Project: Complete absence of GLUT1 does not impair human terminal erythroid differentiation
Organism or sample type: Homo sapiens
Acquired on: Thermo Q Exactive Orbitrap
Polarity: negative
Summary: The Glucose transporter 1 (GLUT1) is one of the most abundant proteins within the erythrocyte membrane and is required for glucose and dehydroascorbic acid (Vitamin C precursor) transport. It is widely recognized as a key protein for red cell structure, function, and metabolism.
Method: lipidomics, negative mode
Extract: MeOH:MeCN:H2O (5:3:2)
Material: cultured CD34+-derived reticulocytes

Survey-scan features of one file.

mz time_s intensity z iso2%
171.0191 85 2.6e4 - -
237.9738 85 2.0e4 - -
227.1075 85 1.3e4 - -
218.9986 85 1.2e4 - -
240.8706 85 1.1e4 - -
1159.1666 85 1.1e4 - -
273.1529 85 1.8e5 1 -
306.0766 85 1.6e5 - -
412.9665 85 1.6e5 - -
846.4221 85 1.4e5 1 17
497.1674 85 8.5e4 - -
539.3380 85 7.5e4 1 -
168.0017 85 2.8e4 - -
227.0217 85 2.6e4 - -
744.1400 85 1.9e4 - -
237.1129 85 1.9e4 - -
132.9950 85 1.8e4 - -
149.0597 85 1.7e4 - -
168.9884 85 1.6e4 - -
146.0236 85 1.6e4 - -
745.1385 85 1.5e4 - -
237.9780 85 1.5e4 - -
235.9638 85 1.3e4 - -
201.0152 85 1.2e4 - -
298.0469 85 1.1e4 - -
182.9495 85 1.0e4 - -
234.9633 85 1.0e4 - -
445.1867 86 8.2e4 - -
249.1858 86 7.8e4 1 -
355.1523 86 2.0e4 - -
267.1603 86 1.7e4 - -
201.0762 86 1.6e4 - -
295.2278 86 1.2e4 - -
182.1178 86 1.1e4 - -
199.0789 86 1.3e5 - -
380.1746 86 7.4e4 - -
247.1005 86 7.1e4 - -
349.2021 86 6.3e4 - -
353.1555 86 5.0e4 - -
633.3105 86 4.4e4 1 -
177.0216 86 3.1e4 - -
261.1500 86 2.4e4 - -
243.9529 86 2.4e4 - -
248.1655 86 2.1e4 - -
219.9770 86 1.8e4 - -
155.5812 86 1.6e4 - -
295.1913 86 1.4e4 - -
594.1228 86 1.4e4 - -
270.2520 86 1.3e4 - -
168.1133 86 1.3e4 - -
195.0769 86 1.1e4 - -
169.0610 86 1.1e4 - -
143.0814 86 9.3e3 - -
367.1761 86 4.7e4 - -
271.9406 86 2.4e4 - -
270.2154 86 1.9e4 - -
164.0707 86 1.5e4 - -
203.9994 86 1.4e4 - -
216.9917 86 1.1e4 - -
474.2344 87 1.4e5 1 -
367.2125 87 1.2e5 1 -
221.1542 87 1.1e5 - -
253.1809 87 8.3e4 - -
350.2336 87 8.0e4 - -
172.1414 87 5.8e4 - -
310.1742 87 4.9e4 - -
436.2058 87 4.0e4 - -
447.1343 87 3.6e4 - -
171.8844 87 3.0e4 - -
279.2330 87 2.9e4 - -
192.9807 87 1.9e4 - -
214.1444 87 1.5e4 - -
235.9609 87 1.4e4 - -
131.0602 87 1.3e4 - -
314.0784 87 1.3e4 - -
392.9652 87 1.2e4 - -
323.1864 87 6.7e4 - -
237.1165 87 5.3e4 - -
200.8582 87 3.4e4 - -
148.0757 87 3.0e4 - -
180.1021 87 2.6e4 - -
187.1332 87 1.8e4 - -
175.9615 87 1.4e4 - -
228.2046 88 6.1e4 - -
217.0388 88 5.5e4 - -
257.2118 88 3.9e4 - -
247.8923 88 2.0e4 - -
453.1684 88 1.8e4 - -
395.2437 88 1.6e4 - -
289.1299 88 1.6e4 - -
144.8652 88 1.2e4 - -
236.9767 88 1.4e5 - -
183.1382 88 8.1e4 - -
281.2487 88 7.1e4 - -
209.9484 88 5.8e4 - -
157.0972 88 5.5e4 - -
347.2228 88 5.3e4 - -
966.1968 88 3.9e4 - -
478.2527 88 3.9e4 - -
176.9593 88 3.0e4 - -
